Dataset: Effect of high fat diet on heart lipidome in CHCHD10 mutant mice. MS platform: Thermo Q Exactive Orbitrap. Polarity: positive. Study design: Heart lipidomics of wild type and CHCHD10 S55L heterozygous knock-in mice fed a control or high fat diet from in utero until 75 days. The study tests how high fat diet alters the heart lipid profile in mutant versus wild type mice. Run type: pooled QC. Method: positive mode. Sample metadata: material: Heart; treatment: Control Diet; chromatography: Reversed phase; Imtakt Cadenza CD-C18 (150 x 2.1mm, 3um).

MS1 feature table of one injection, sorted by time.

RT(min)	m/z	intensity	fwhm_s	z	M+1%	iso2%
25.25	661.9514	5.8e5	134	-	-	-
25.25	392.2873	4.6e5	139	-	-	-
25.27	605.5494	7.2e6	9	-	-	-
25.27	976.9245	6.6e6	9	1	68	24
25.27	607.5650	2.5e6	9	1	53	-
25.27	1076.9037	1.6e6	9	1	57	-
25.27	996.7801	7.5e5	7	-	-	-
25.27	951.9098	7.2e5	9	-	-	-
25.27	970.8257	5.8e5	8	-	-	-
25.27	969.8218	5.3e5	11	-	-	-
25.27	919.8069	5.2e5	16	-	-	-
25.27	844.8096	4.5e5	9	-	-	-
25.29	927.7748	2.5e6	9	1	60	-
25.29	1044.9247	6.2e5	8	1	61	-
25.29	510.5603	5.5e5	5	-	-	-
25.29	943.8061	5.4e5	8	1	59	-
25.29	790.5362	4.4e5	29	-	-	-
25.32	1036.9233	4.5e6	14	1	66	-
25.32	914.8512	4.4e6	20	1	71	-
25.32	964.9199	1.3e6	11	-	-	-
25.32	886.7861	7.9e5	8	1	50	-
25.32	818.7947	7.1e5	9	-	-	-
25.32	1098.8861	6.4e5	9	1	68	-
25.34	1010.9077	8.1e6	16	1	71	-
25.34	1127.0597	3.0e6	8	1	96	41
25.34	998.9071	2.8e6	12	1	66	-
25.34	1062.9377	1.1e6	15	1	63	-
25.34	660.9521	4.7e5	129	-	-	-
25.34	945.8200	4.6e5	14	-	-	-
25.36	966.8818	7.4e6	15	1	68	-
25.36	1157.0400	1.2e6	14	1	90	-
25.36	1183.0549	8.8e5	12	1	84	-
25.36	971.8364	5.3e5	18	1	67	-
25.36	784.5824	4.9e5	23	-	-	-
25.36	526.4307	4.3e5	18	-	-	-
25.36	865.8014	4.2e5	11	-	-	-
25.38	940.8664	6.2e6	15	1	70	-
25.38	1131.0236	1.2e6	12	1	91	-
25.38	853.7250	1.1e6	40	-	-	-
25.38	977.8450	6.8e5	12	-	-	-
25.41	1105.0094	6.6e5	17	1	98	29
25.41	815.6705	6.3e5	21	-	-	-
25.41	1015.8637	4.8e5	15	-	-	-
25.43	675.6771	2.0e6	6	1	44	-
25.43	668.6333	1.9e6	7	1	43	-
25.43	894.8463	1.6e6	14	1	58	43
25.43	663.4533	1.2e6	140	1	52	-
25.43	1026.9897	7.7e5	6	1	79	-
25.43	680.6326	5.4e5	6	-	-	-
25.43	947.8378	4.8e5	14	-	-	-
25.43	736.0613	4.4e5	127	-	-	-
25.45	942.8826	5.8e6	11	1	67	-
25.45	858.8262	2.7e6	9	1	54	-
25.45	806.7952	1.3e6	10	1	62	-
25.45	1056.9862	8.1e5	13	1	83	-
25.45	880.7451	5.8e5	33	-	-	-
25.48	1012.9235	7.3e6	14	1	67	-
25.48	1018.9154	3.3e6	11	1	80	-
25.48	832.8103	2.6e6	10	1	62	21
25.48	991.8637	2.4e6	10	-	-	-
25.48	1070.9999	1.1e6	11	1	96	27
25.48	1024.9213	1.0e6	16	1	65	-
25.48	854.7284	5.7e5	23	-	-	-
25.48	618.5126	4.9e5	93	-	-	-
25.48	899.8409	4.6e5	8	1	66	-
25.48	643.6013	4.6e5	8	-	-	-
25.50	591.5703	3.5e6	10	1	47	-
25.50	869.7919	1.9e6	10	1	63	16
25.50	895.8074	1.5e6	10	1	50	18
25.50	1030.9708	1.3e6	13	1	72	24
25.50	921.8228	1.0e6	10	1	49	-
25.50	619.6015	9.4e5	11	1	59	-
25.50	948.9317	6.1e5	7	1	76	-
25.52	965.8480	3.4e6	10	1	50	-
25.52	565.5541	2.7e6	10	1	45	11
25.52	1044.9858	1.7e6	13	1	75	26
25.52	617.5859	8.6e5	13	1	58	-
25.52	847.8112	8.6e5	7	1	63	25
25.52	661.6118	5.2e5	8	-	-	-
25.52	997.8517	5.1e5	18	1	70	-
25.52	885.8454	4.9e5	19	-	-	-
25.55	838.8214	4.6e6	8	1	54	18
25.55	992.9000	4.6e6	24	1	70	-
25.55	1018.9702	1.1e6	11	1	78	31
25.55	981.8237	7.8e5	10	1	58	26
25.55	593.5852	7.2e5	10	1	40	-
25.55	843.7765	5.7e5	8	1	63	-
25.57	939.8323	2.1e6	8	1	62	21
25.57	872.8395	7.8e5	14	1	58	-
25.57	1005.9597	5.7e5	10	1	49	-
25.59	909.8655	4.3e6	10	1	50	24
25.59	1020.9304	1.3e6	27	1	70	-
25.59	884.8412	9.8e5	21	-	-	-
25.59	846.8256	9.8e5	14	1	55	-
25.59	1185.0703	6.1e5	13	1	91	43
25.62	968.8972	3.9e6	23	1	67	-
25.62	913.8546	1.2e6	9	-	-	-
25.62	1159.0555	9.9e5	10	1	82	34
25.62	789.6179	9.8e5	7	-	-	-
25.62	1064.9532	8.6e5	16	1	76	-
25.62	758.5687	7.4e5	7	1	32	-
25.62	807.5707	5.8e5	31	-	-	-
25.62	820.8097	5.6e5	12	1	57	-
25.62	808.5819	5.4e5	39	-	-	-
25.62	892.8266	5.1e5	13	-	-	-
25.62	898.8537	4.5e5	13	-	-	-
25.64	994.9129	3.0e6	16	1	64	-
25.64	1038.9385	2.6e6	16	1	73	-
25.64	1133.0366	7.1e5	24	1	77	29
25.67	974.9088	7.9e6	10	1	67	27
25.67	1000.9236	3.4e6	13	1	66	-
25.67	737.0571	7.8e5	137	-	-	-
25.67	1026.9362	7.0e5	19	1	72	-
25.67	1178.0972	4.6e5	12	1	105	48
25.67	891.8166	4.3e5	15	-	-	-
25.69	948.8932	4.6e6	13	1	69	26
25.69	924.8750	7.6e5	12	1	53	-
25.72	375.1758	5.2e5	88	-	-	-
25.77	1014.9400	8.2e6	12	1	74	28
25.77	944.8993	7.6e6	10	1	70	21
25.77	970.9144	4.1e6	12	1	65	20
25.77	860.8419	2.7e6	12	1	66	17
25.77	1040.9528	1.3e6	23	1	80	-
25.77	645.6172	1.3e6	9	1	54	-
25.77	886.8583	1.1e6	13	1	67	18
25.77	632.5278	6.0e5	144	-	-	-
25.77	901.8573	5.2e5	9	1	64	-
25.77	1019.8946	5.2e5	12	-	-	-
25.77	663.9482	4.9e5	126	-	-	-
25.77	750.5592	4.5e5	126	-	-	-
25.77	676.9987	4.3e5	82	-	-	-
25.77	865.7997	4.2e5	15	-	-	-
25.79	834.8263	3.5e6	9	1	60	17
25.79	923.8386	1.6e6	9	1	49	15
25.79	949.8541	7.7e5	12	1	53	-
25.79	1002.9792	5.3e5	9	1	63	-
25.79	647.6326	5.0e5	10	-	-	-
25.79	839.7810	4.8e5	9	1	40	-
25.79	1059.0026	4.2e5	19	1	81	-
25.81	619.6017	2.3e6	10	1	46	12
25.81	897.8229	1.3e6	10	1	58	19
25.81	976.9626	5.0e5	7	1	70	-
25.84	892.8680	9.4e6	10	1	67	23
25.84	993.8797	1.2e6	12	1	45	-
25.84	808.8109	1.0e6	9	1	52	19
25.84	1073.0176	6.6e5	12	1	85	32
25.86	866.8528	2.9e6	9	1	55	18
25.86	593.5861	1.6e6	9	1	43	11
25.86	1022.9455	8.9e5	16	1	62	-
25.86	938.8921	8.8e5	16	1	53	24
25.86	849.8463	5.8e5	15	-	-	-
25.89	967.8642	8.0e5	9	1	46	23
25.89	912.8753	4.8e5	15	1	57	-
25.89	871.8070	4.5e5	9	1	54	-
25.89	1047.0026	4.5e5	9	1	74	-
25.91	996.9298	1.5e6	18	1	70	-
25.91	874.8527	7.8e5	15	1	54	-
25.94	848.8396	9.8e5	15	-	-	-
25.94	1028.9544	8.1e5	15	1	72	-
25.94	1066.9699	5.2e5	19	1	78	-
25.96	951.9139	5.2e5	15	1	47	-
25.99	1002.9402	2.1e6	12	1	75	28
26.03	976.9246	1.5e6	13	1	73	33
26.06	998.9445	6.3e5	24	1	65	-
26.08	972.9314	2.7e6	12	1	75	25
26.08	888.8737	9.9e5	13	1	66	-
26.08	673.6490	6.2e5	10	1	53	25
26.11	946.9156	6.3e6	10	1	66	23
26.11	862.8581	1.7e6	13	1	67	20
26.11	1042.9718	1.6e6	12	1	71	30
26.11	951.8707	7.8e5	10	1	57	20
26.11	738.0580	5.3e5	132	-	-	-
26.11	1068.9869	5.1e5	13	1	70	-
26.13	647.6333	1.0e6	10	1	46	17
26.16	920.8999	4.7e6	10	1	68	21
26.16	1016.9564	4.1e6	12	1	73	28
26.16	662.9475	9.9e5	136	-	-	-
26.18	836.8427	7.1e5	13	1	61	17
26.18	925.8555	6.3e5	10	1	68	19
26.21	990.9408	2.8e6	10	1	71	29
26.21	894.8847	1.2e6	8	1	65	21
26.21	621.6180	6.1e5	9	1	48	-
26.32	1030.9718	5.8e5	14	1	76	31
26.37	1004.9561	4.8e5	12	1	67	31
26.43	1071.0041	6.0e5	13	1	80	38
26.43	1000.9632	4.2e5	14	-	-	-
26.45	1097.0200	7.0e5	9	1	83	33
26.46	974.9472	1.2e6	9	1	73	27
26.50	900.8003	4.5e6	3	1	61	-
26.50	788.6156	4.0e6	3	1	49	-
26.50	875.7886	3.6e6	3	-	-	-
26.50	834.5999	2.9e6	3	1	53	-
26.50	810.6000	2.7e6	3	1	52	27
26.50	760.5845	2.2e6	3	1	49	26
26.50	812.6545	2.1e6	3	1	49	-
26.50	786.6002	1.9e6	3	1	48	-
26.50	806.5687	1.9e6	3	1	53	-
26.50	898.7848	1.6e6	3	1	67	-
26.50	758.5690	1.4e6	3	1	44	-
26.50	782.5689	1.4e6	3	1	48	-
26.50	872.7695	1.4e6	3	1	62	-
26.50	836.6138	1.4e6	3	1	47	-
26.50	787.6679	1.3e6	3	-	-	-
26.50	846.7539	1.3e6	3	-	-	-
26.50	926.8152	1.2e6	3	1	59	-
26.50	924.7997	1.1e6	3	1	62	-
26.50	1044.9881	1.1e6	10	1	77	31
26.50	795.6281	9.1e5	3	1	66	-
26.50	1123.0377	8.8e5	9	1	79	37
26.50	808.5829	8.7e5	3	1	62	-
26.50	922.7847	8.1e5	3	1	54	-
26.50	784.5840	7.7e5	3	-	-	-
26.50	830.5689	7.7e5	3	-	-	-
26.50	794.5674	7.3e5	3	1	52	-
26.50	890.8894	6.5e5	13	1	63	-
26.50	952.8300	6.1e5	3	1	56	-
26.50	776.5577	5.7e5	3	1	51	-
26.50	734.5693	5.7e5	3	-	-	-
26.50	769.5567	5.5e5	3	1	35	-
26.50	948.8016	5.4e5	3	1	64	-
26.50	815.7015	5.1e5	4	-	-	-
26.50	565.5669	5.0e5	3	-	-	-
26.50	951.8199	5.0e5	3	-	-	-
26.53	948.9315	1.2e6	9	1	72	26
26.57	1018.9719	6.1e5	10	1	73	33
26.64	1111.0362	5.7e5	10	1	84	37
26.84	1125.0514	2.3e6	10	1	81	33
26.84	1099.0357	1.0e6	11	1	76	32
26.85	1073.0196	5.6e5	10	1	75	36
26.89	1151.0669	9.3e5	10	1	81	37
27.00	1114.0550	4.3e5	13	1	42	15
27.05	1139.0673	5.9e5	11	1	86	38
27.06	1113.0515	5.1e5	13	-	-	-
27.11	876.7994	8.6e6	3	1	58	-
27.11	902.8149	6.1e6	3	1	58	-
27.11	850.7839	5.6e6	3	1	56	19
27.11	874.7843	4.7e6	3	1	60	-
27.11	788.6148	4.1e6	3	1	45	-
27.11	900.7997	3.6e6	3	1	61	-
27.11	848.7689	3.6e6	3	1	61	-
27.11	834.5992	3.0e6	3	1	53	-
27.11	810.5992	2.8e6	3	1	50	26
27.11	760.5838	2.3e6	3	1	50	25
27.11	806.5682	1.9e6	3	1	51	-
27.11	786.5997	1.9e6	3	1	51	-
27.11	812.6542	1.6e6	3	1	46	-
27.11	782.5685	1.5e6	3	1	48	-
27.11	758.5685	1.5e6	3	1	51	-
27.11	898.7842	1.4e6	3	1	63	-
27.11	836.6129	1.4e6	3	1	47	-
27.11	787.6669	1.2e6	3	1	47	-
27.11	872.7692	1.1e6	3	1	57	-
27.11	768.5533	1.0e6	3	1	52	17
27.11	846.7534	1.0e6	3	1	61	-
27.11	808.5825	9.8e5	3	1	48	-
27.11	926.8148	9.1e5	3	1	65	-
27.11	924.7988	9.0e5	3	1	65	-
27.11	830.5683	8.7e5	3	-	-	-
27.11	784.5832	8.6e5	3	-	-	-
27.11	928.8305	8.5e5	3	1	61	-
27.11	930.8463	8.0e5	3	-	-	-
27.11	793.5563	7.9e5	3	-	-	-
27.11	759.6364	7.2e5	4	-	-	-
27.11	794.5673	7.1e5	3	1	45	-
27.11	795.6278	6.5e5	3	1	59	-
27.11	950.8147	6.0e5	3	1	68	-
27.11	922.7838	6.0e5	3	1	71	-
27.11	734.5684	5.9e5	3	-	-	-
27.11	776.5572	5.6e5	3	1	57	-
27.11	815.6995	5.1e5	3	-	-	-
27.11	948.7996	4.9e5	3	1	63	-
27.11	952.8297	4.7e5	3	1	66	-
27.11	748.5266	4.3e5	3	1	50	-
27.11	832.5817	4.2e5	3	-	-	-
27.24	1127.0673	1.8e6	10	-	-	-
27.24	1129.0740	6.3e5	10	1	29	-
27.26	1102.0547	5.8e5	9	-	-	-
27.28	1153.0830	1.9e6	9	1	90	41
27.28	1128.0707	1.5e6	10	-	-	-
27.28	1101.0515	7.7e5	8	-	-	-
27.28	1179.0983	5.2e5	9	1	83	44
27.37	905.8339	1.6e6	6	1	47	21
27.37	907.7711	1.3e6	8	1	64	-
27.37	855.7401	1.2e6	7	1	55	20
27.37	931.8502	6.1e5	4	1	94	-
27.37	960.8934	5.2e5	4	1	56	-
27.37	365.1053	4.4e5	10	1	16	-
27.39	881.7557	1.8e6	13	1	60	-
27.41	879.7409	8.6e5	15	1	51	-
27.41	853.7241	6.9e5	13	-	-	-
27.41	817.6108	5.8e5	6	-	-	-
27.41	393.2973	5.2e5	10	1	23	-
27.41	906.7594	4.2e5	7	-	-	-
27.44	430.9135	6.1e5	9	-	-	-
27.44	362.9259	4.7e5	9	-	-	-
27.44	395.4105	4.6e5	9	1	28	-
27.44	497.4792	4.3e5	8	2	68	-
27.52	902.8144	7.9e6	6	1	62	-
27.52	850.7834	7.5e6	6	1	57	20
27.52	832.5822	6.9e6	6	1	63	-
27.52	874.7836	6.8e6	6	1	64	-
27.52	848.7679	5.5e6	6	1	57	-
27.52	900.7987	4.9e6	6	1	69	-
27.52	897.7293	3.0e6	10	1	55	-
27.52	822.7523	2.5e6	6	1	55	29
27.52	898.7834	2.2e6	6	1	58	-
27.52	923.7447	2.0e6	10	1	60	-
27.52	871.7139	2.0e6	10	1	56	19
27.52	703.5729	1.8e6	4	1	51	12
27.52	895.7136	1.8e6	10	1	62	-
27.52	872.7681	1.7e6	6	1	63	-
27.52	828.5494	1.6e6	4	1	49	-
27.52	822.5621	1.6e6	3	1	44	28
27.52	846.7524	1.5e6	6	1	58	-
27.52	926.8135	1.5e6	6	1	63	-
27.52	869.6982	1.4e6	12	1	60	-
27.52	836.5437	1.2e6	4	1	53	-
27.52	924.7979	1.2e6	6	1	60	-
27.52	795.6279	1.2e6	6	1	63	15
27.52	921.7296	1.2e6	10	1	75	-
27.52	928.8288	1.1e6	6	1	74	-
27.52	838.5567	1.1e6	4	1	60	-
27.52	820.5479	1.1e6	3	1	42	-
27.52	732.5526	1.1e6	6	1	48	-
27.52	820.7366	1.1e6	6	1	54	-
27.52	930.8452	1.1e6	6	1	61	-
27.52	870.5470	9.8e5	4	-	-	-
27.52	950.8126	9.5e5	4	1	62	-
27.52	922.7835	9.5e5	6	1	66	-
27.52	854.5517	8.6e5	3	1	46	-
27.52	852.5369	8.3e5	3	1	54	-
27.52	896.7677	7.0e5	4	1	45	-
27.52	952.8285	6.9e5	6	1	59	-
27.52	905.7567	6.8e5	7	-	-	-
27.52	844.5232	6.6e5	6	-	-	-
27.52	814.6290	6.2e5	6	1	49	-
27.52	948.7986	5.8e5	6	1	81	-
27.52	843.6830	5.7e5	12	1	67	-
27.52	662.5708	5.6e5	6	1	35	21
27.52	816.6455	5.5e5	6	1	51	-
27.52	919.7135	5.3e5	10	1	71	-
27.52	744.5523	5.0e5	6	1	42	-
27.52	794.7212	4.9e5	6	1	42	-
27.52	954.8437	4.8e5	4	1	53	-
27.52	854.7270	4.7e5	6	-	-	-
27.54	788.6146	9.3e6	5	1	50	15
27.54	760.5830	7.7e6	5	1	40	16
27.54	810.5983	7.3e6	5	1	55	25
27.54	786.5989	5.1e6	5	1	51	-
27.54	764.5203	2.7e6	5	1	39	-
27.54	812.6537	2.6e6	6	1	47	6
27.54	792.5514	2.5e6	5	1	58	-
27.54	787.6664	2.5e6	5	1	53	14
27.54	790.5727	2.5e6	5	1	49	-
27.54	790.5361	2.2e6	5	1	45	-
27.54	734.5679	1.9e6	5	1	50	12
27.54	768.5522	1.8e6	6	1	43	17
27.54	813.6866	1.4e6	5	1	52	-
27.54	794.5657	1.4e6	5	1	41	-
27.54	748.5261	1.3e6	5	1	53	26
27.54	759.6349	1.2e6	6	1	51	20
27.54	756.5521	1.0e6	5	1	55	-
27.54	537.5346	1.0e6	5	1	41	-
27.54	792.5872	1.0e6	5	1	46	23
27.54	776.5568	9.9e5	5	1	38	21
27.54	565.5659	9.9e5	7	1	51	-
27.54	815.6972	9.4e5	6	1	65	23
27.54	766.5339	8.5e5	5	1	38	-
27.54	780.5517	7.9e5	5	1	50	-
27.54	804.5520	7.8e5	7	1	57	-
27.54	904.5893	7.7e5	5	1	69	29
27.54	627.5333	6.7e5	6	1	42	-
27.54	801.6833	6.6e5	5	1	53	-
27.54	766.5725	6.6e5	5	1	36	23
27.54	636.5551	6.5e5	6	1	46	-
27.54	638.5710	6.3e5	6	1	44	-
27.54	577.5179	6.0e5	6	1	44	-
27.54	774.5381	5.4e5	5	-	-	-
27.54	603.5338	4.9e5	6	1	37	-
27.54	785.6473	4.4e5	6	1	52	-
27.56	830.5677	6.2e6	6	1	57	-
27.56	524.3706	4.2e5	8	-	-	-
